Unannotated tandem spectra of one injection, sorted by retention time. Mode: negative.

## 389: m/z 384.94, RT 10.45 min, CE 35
180.77 <10.7>
183.17 <1.2>
248.83 <100.0>
316.77 <81.6>
338.79 <7.5>
340.98 <12.0>
367.02 <2.2>

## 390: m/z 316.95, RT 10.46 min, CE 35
112.91 <7.4>
180.93 <23.4>
248.87 <100.0>
271.03 <3.0>
273.00 <1.1>

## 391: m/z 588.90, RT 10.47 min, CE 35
248.95 <4.1>
316.84 <36.9>
384.73 <19.6>
452.24 <16.5>
452.87 <100.0>
516.41 <3.0>
520.57 <56.9>
521.23 <1.7>
542.65 <3.8>

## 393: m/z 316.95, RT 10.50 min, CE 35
112.97 <5.2>
180.92 <12.8>
248.91 <100.0>

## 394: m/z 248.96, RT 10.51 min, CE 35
112.95 <100.0>
180.92 <27.1>
202.94 <1.0>
204.98 <3.8>

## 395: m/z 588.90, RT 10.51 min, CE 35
181.14 <2.3>
249.06 <2.0>
316.88 <23.2>
384.75 <10.1>
437.08 <1.5>
452.74 <100.0>
520.68 <42.0>
542.02 <3.6>
543.41 <2.3>

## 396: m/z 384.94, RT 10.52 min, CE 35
112.91 <2.5>
181.04 <3.4>
248.89 <100.0>
271.46 <1.2>
300.98 <1.7>
316.92 <90.2>
338.94 <11.4>
366.92 <2.7>

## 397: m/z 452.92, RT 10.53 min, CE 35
181.00 <4.3>
248.98 <15.6>
316.84 <100.0>
384.76 <43.7>
408.46 <1.0>
434.97 <2.9>

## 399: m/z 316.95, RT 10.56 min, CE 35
112.94 <2.6>
180.94 <11.9>
248.96 <100.0>

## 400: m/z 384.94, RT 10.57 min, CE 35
112.89 <7.5>
136.95 <2.5>
158.97 <1.1>
180.77 <3.8>
246.91 <1.9>
248.90 <100.0>
277.71 <1.5>
299.19 <1.4>
300.13 <3.7>
316.89 <95.7>
338.87 <3.0>
340.86 <8.1>
368.35 <2.2>

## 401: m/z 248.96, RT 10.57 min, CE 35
112.91 <100.0>
180.92 <20.2>
205.12 <1.3>
231.26 <1.2>

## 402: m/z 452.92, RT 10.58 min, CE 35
248.95 <8.7>
316.93 <100.0>
351.72 <1.5>
372.18 <2.3>
384.86 <33.2>
408.93 <2.1>
424.66 <2.3>
430.71 <6.5>

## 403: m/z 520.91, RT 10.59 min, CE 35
181.03 <2.0>
248.98 <7.0>
316.96 <33.6>
384.78 <100.0>
452.70 <67.3>
453.35 <1.8>
474.97 <3.3>
512.34 <2.8>

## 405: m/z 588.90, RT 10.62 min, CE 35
248.89 <5.1>
316.85 <76.2>
384.88 <20.3>
452.74 <100.0>
465.04 <3.0>
504.49 <11.1>
520.65 <67.7>
538.81 <6.5>
543.16 <8.8>
570.81 <4.8>

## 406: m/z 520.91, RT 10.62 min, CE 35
248.84 <14.2>
317.26 <2.3>
369.05 <1.2>
384.68 <100.0>
385.30 <9.2>
411.34 <6.3>
452.74 <74.0>
475.12 <3.0>
503.01 <8.5>

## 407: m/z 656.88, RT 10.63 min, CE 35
317.17 <5.6>
384.90 <53.9>
452.03 <6.1>
492.95 <4.6>
519.76 <4.6>
520.85 <100.0>
588.66 <60.4>
594.50 <4.1>
610.87 <22.1>
612.61 <6.8>

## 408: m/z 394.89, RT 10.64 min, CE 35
181.08 <1.7>
190.89 <20.9>
258.91 <58.9>
281.90 <3.1>
299.25 <5.0>
303.09 <2.1>
326.94 <100.0>
349.01 <10.8>
351.21 <8.3>
376.50 <17.3>

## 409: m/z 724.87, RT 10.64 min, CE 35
452.75 <100.0>
478.88 <50.0>
520.63 <32.8>
588.67 <71.8>
610.76 <6.4>
656.97 <76.2>
662.52 <9.4>
680.48 <37.5>
688.90 <43.5>
704.14 <29.4>
706.81 <26.4>

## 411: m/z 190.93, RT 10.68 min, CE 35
146.81 <100.0>

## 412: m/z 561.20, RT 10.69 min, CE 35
424.43 <9.1>
425.35 <34.4>
468.96 <8.5>
473.77 <5.8>
492.76 <57.1>
497.10 <46.2>
514.86 <100.0>
533.13 <9.9>
542.43 <40.2>
560.83 <27.1>

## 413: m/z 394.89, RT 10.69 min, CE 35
190.94 <10.0>
197.01 <3.5>
259.01 <33.2>
268.19 <9.2>
326.83 <100.0>
349.19 <10.1>
376.90 <21.4>

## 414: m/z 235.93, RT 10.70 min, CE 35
145.94 <100.0>
147.89 <5.8>
191.84 <25.6>
209.51 <3.0>
220.98 <11.3>

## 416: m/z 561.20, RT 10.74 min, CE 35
409.31 <18.3>
474.80 <27.2>
492.78 <81.5>
493.82 <19.1>
496.81 <23.0>
510.82 <15.7>
511.81 <30.4>
514.65 <52.6>
542.07 <25.3>
542.86 <100.0>
546.99 <37.3>
561.48 <24.4>

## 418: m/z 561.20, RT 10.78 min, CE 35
473.96 <12.6>
483.70 <13.6>
492.70 <71.3>
498.79 <11.0>
514.71 <37.2>
532.68 <10.2>
538.88 <100.0>
542.72 <92.0>

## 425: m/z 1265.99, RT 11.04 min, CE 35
628.92 <20.6>
906.16 <50.7>
1006.15 <90.4>
1106.10 <100.0>

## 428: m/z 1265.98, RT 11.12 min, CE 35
906.38 <27.1>
1105.97 <100.0>
1220.85 <54.1>

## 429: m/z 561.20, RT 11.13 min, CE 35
324.79 <12.4>
413.71 <10.5>
441.96 <8.7>
457.89 <8.5>
477.75 <25.2>
492.85 <11.2>
498.70 <27.4>
504.68 <13.4>
507.80 <17.3>
514.97 <100.0>
516.71 <3.6>
529.04 <3.5>
538.91 <10.8>
542.94 <24.8>
547.09 <5.2>
552.22 <13.8>

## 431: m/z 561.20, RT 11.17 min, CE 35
284.93 <37.6>
467.94 <15.4>
471.07 <28.5>
476.71 <25.7>
492.88 <11.5>
496.82 <15.0>
505.29 <37.2>
515.13 <92.8>
542.81 <24.1>
543.80 <7.3>
544.66 <12.3>
551.45 <100.0>
560.89 <59.8>

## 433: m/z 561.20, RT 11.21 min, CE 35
285.20 <17.0>
415.10 <15.9>
466.83 <19.2>
471.21 <49.3>
471.89 <4.3>
486.39 <12.1>
489.84 <16.6>
514.99 <100.0>
517.28 <20.6>
518.17 <11.8>
518.99 <11.6>
524.76 <13.1>
529.02 <29.0>
535.86 <9.2>
537.53 <29.4>
538.20 <31.9>
539.20 <48.2>
542.64 <41.1>
543.70 <20.3>
551.29 <12.6>

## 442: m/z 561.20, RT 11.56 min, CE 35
457.98 <4.0>
471.53 <10.9>
481.07 <5.8>
498.02 <17.5>
515.03 <100.0>
515.79 <17.9>
528.95 <12.7>
529.93 <9.5>
534.42 <30.7>
538.43 <11.7>
542.83 <6.5>
544.04 <24.3>
545.93 <16.0>
551.37 <13.4>

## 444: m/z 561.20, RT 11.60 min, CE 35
443.88 <9.0>
447.86 <21.9>
470.87 <33.2>
472.20 <14.9>
498.66 <9.1>
513.97 <9.0>
515.13 <48.5>
516.12 <31.7>
518.37 <16.3>
526.43 <57.9>
532.80 <28.2>
537.59 <100.0>
538.30 <49.7>
542.98 <83.3>
543.98 <13.4>
552.35 <9.6>

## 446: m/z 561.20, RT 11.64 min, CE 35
346.85 <29.3>
385.35 <20.9>
468.65 <19.2>
498.03 <19.8>
500.04 <35.7>
514.87 <35.5>
515.62 <8.9>
516.80 <23.9>
530.29 <9.9>
537.84 <38.2>
543.29 <100.0>
544.15 <13.2>
551.68 <9.6>
553.26 <52.7>

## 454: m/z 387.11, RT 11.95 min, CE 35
262.26 <2.7>
291.19 <1.1>
297.92 <4.1>
327.07 <2.2>
329.55 <1.2>
341.19 <100.0>
344.16 <2.3>
358.89 <4.2>
363.91 <6.1>
368.83 <2.7>
369.73 <1.0>
370.88 <1.9>
378.74 <5.7>

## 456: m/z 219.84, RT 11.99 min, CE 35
147.78 <6.3>
173.20 <1.7>
174.85 <10.8>
175.85 <9.0>
181.03 <5.3>
181.95 <13.9>
183.05 <17.4>
184.07 <25.0>
184.88 <3.2>
190.96 <3.7>
201.85 <100.0>
203.03 <2.0>
203.81 <3.7>
204.70 <21.3>

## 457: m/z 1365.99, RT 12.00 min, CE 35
1341.75 <100.0>

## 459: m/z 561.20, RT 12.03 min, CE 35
217.64 <10.4>
422.75 <54.7>
465.62 <21.0>
470.86 <63.9>
508.93 <40.1>
514.95 <100.0>
515.71 <15.1>
520.95 <42.7>
524.95 <37.7>
529.03 <34.0>
542.76 <72.8>
543.68 <47.5>

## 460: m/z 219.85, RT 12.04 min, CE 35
143.75 <3.2>
148.18 <1.1>
173.00 <4.4>
175.06 <3.9>
176.01 <15.8>
178.05 <1.6>
181.98 <3.5>
182.90 <2.0>
183.89 <7.4>
184.74 <3.9>
201.88 <100.0>
204.84 <19.3>
219.89 <5.4>

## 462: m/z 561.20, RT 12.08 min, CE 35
409.03 <17.6>
425.20 <9.4>
473.43 <4.1>
487.63 <4.9>
493.83 <23.7>
507.20 <10.7>
514.95 <83.9>
516.85 <30.7>
519.76 <13.1>
531.97 <15.2>
532.61 <18.5>
541.05 <10.9>
542.63 <100.0>
543.83 <61.4>
547.76 <12.7>
552.27 <21.0>

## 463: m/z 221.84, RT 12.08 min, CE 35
176.13 <2.7>
176.98 <6.4>
179.04 <3.6>
183.05 <3.3>
185.01 <2.2>
185.87 <3.2>
192.58 <1.9>
203.83 <100.0>
206.85 <3.8>
207.64 <1.8>
221.81 <10.1>

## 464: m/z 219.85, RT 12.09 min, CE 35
146.96 <2.1>
173.00 <8.2>
173.96 <2.2>
175.06 <18.8>
176.03 <13.6>
177.10 <2.9>
180.93 <7.8>
182.79 <1.6>
183.83 <9.5>
185.13 <2.1>
201.75 <100.0>
204.22 <13.4>
205.02 <10.8>
219.82 <27.3>

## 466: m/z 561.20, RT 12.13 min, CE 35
414.58 <29.8>
473.74 <31.4>
486.88 <13.0>
498.79 <8.1>
510.96 <14.9>
514.69 <83.5>
516.24 <14.7>
516.95 <20.9>
524.87 <38.5>
529.61 <32.3>
530.94 <6.6>
538.26 <33.3>
542.43 <47.6>
543.21 <30.1>
543.86 <69.6>
551.32 <7.7>
552.13 <100.0>

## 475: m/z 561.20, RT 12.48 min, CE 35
472.93 <7.7>
486.46 <21.6>
489.75 <16.0>
493.14 <15.5>
495.92 <16.9>
498.68 <6.9>
515.27 <99.9>
516.63 <45.7>
517.50 <5.2>
528.78 <52.6>
537.92 <77.3>
539.28 <33.4>
543.04 <100.0>
544.04 <4.2>
551.88 <34.5>

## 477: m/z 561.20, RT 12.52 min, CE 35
471.41 <3.4>
492.78 <3.9>
497.15 <3.5>
498.52 <6.9>
504.28 <41.0>
514.93 <67.7>
516.11 <22.6>
518.00 <11.0>
525.32 <14.9>
533.86 <6.6>
537.83 <31.0>
538.52 <100.0>
539.40 <44.4>
542.79 <58.8>
551.32 <11.0>
552.03 <9.3>

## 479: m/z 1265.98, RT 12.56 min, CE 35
1006.01 <38.9>
1106.13 <100.0>

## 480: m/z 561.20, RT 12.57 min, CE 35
406.83 <8.7>
433.15 <19.3>
441.19 <17.0>
470.46 <5.7>
471.79 <4.9>
493.91 <5.5>
496.99 <8.1>
503.93 <24.8>
515.05 <69.9>
515.98 <44.1>
519.92 <11.6>
525.80 <20.8>
529.02 <27.6>
537.30 <6.6>
538.45 <29.4>
542.68 <100.0>
543.30 <11.3>
551.68 <32.3>
553.05 <21.3>
554.82 <34.8>

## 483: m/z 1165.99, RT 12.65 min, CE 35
906.14 <5.7>
1006.07 <100.0>

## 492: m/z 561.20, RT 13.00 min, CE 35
414.76 <13.1>
466.32 <12.2>
472.60 <13.4>
475.10 <4.0>
492.87 <11.0>
498.88 <19.3>
499.74 <11.8>
514.98 <46.2>
515.90 <5.5>
517.05 <10.0>
518.21 <4.0>
525.22 <28.5>
533.13 <21.7>
539.40 <10.7>
541.11 <22.4>
542.79 <100.0>
543.86 <20.4>
552.19 <29.9>

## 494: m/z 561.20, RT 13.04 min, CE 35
415.06 <17.4>
418.98 <30.4>
475.66 <10.6>
477.18 <33.4>
491.47 <13.3>
494.99 <25.0>
496.67 <52.5>
504.86 <23.1>
514.90 <39.1>
515.87 <13.5>
516.79 <35.9>
517.82 <5.9>
524.76 <37.1>
529.02 <34.5>
537.55 <100.0>
538.45 <29.4>
543.20 <27.3>
544.16 <5.5>
551.96 <20.3>
552.74 <20.9>
560.95 <22.4>

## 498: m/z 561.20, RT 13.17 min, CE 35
414.77 <4.4>
427.92 <22.6>
507.39 <6.9>
514.96 <11.8>
516.91 <4.8>
538.13 <100.0>
539.47 <16.4>
542.74 <73.8>
543.86 <17.1>
551.37 <8.9>

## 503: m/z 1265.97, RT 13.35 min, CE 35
469.96 <11.7>
1005.85 <11.8>
1106.06 <100.0>
1157.94 <20.0>
1197.30 <26.8>
1245.98 <33.2>

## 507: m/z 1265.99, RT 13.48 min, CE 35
470.06 <45.7>
1006.20 <61.4>
1105.94 <100.0>
1246.02 <93.3>

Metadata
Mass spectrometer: LTQ-FT (Thermo Fisher Scientific)
This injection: blank injection
Study: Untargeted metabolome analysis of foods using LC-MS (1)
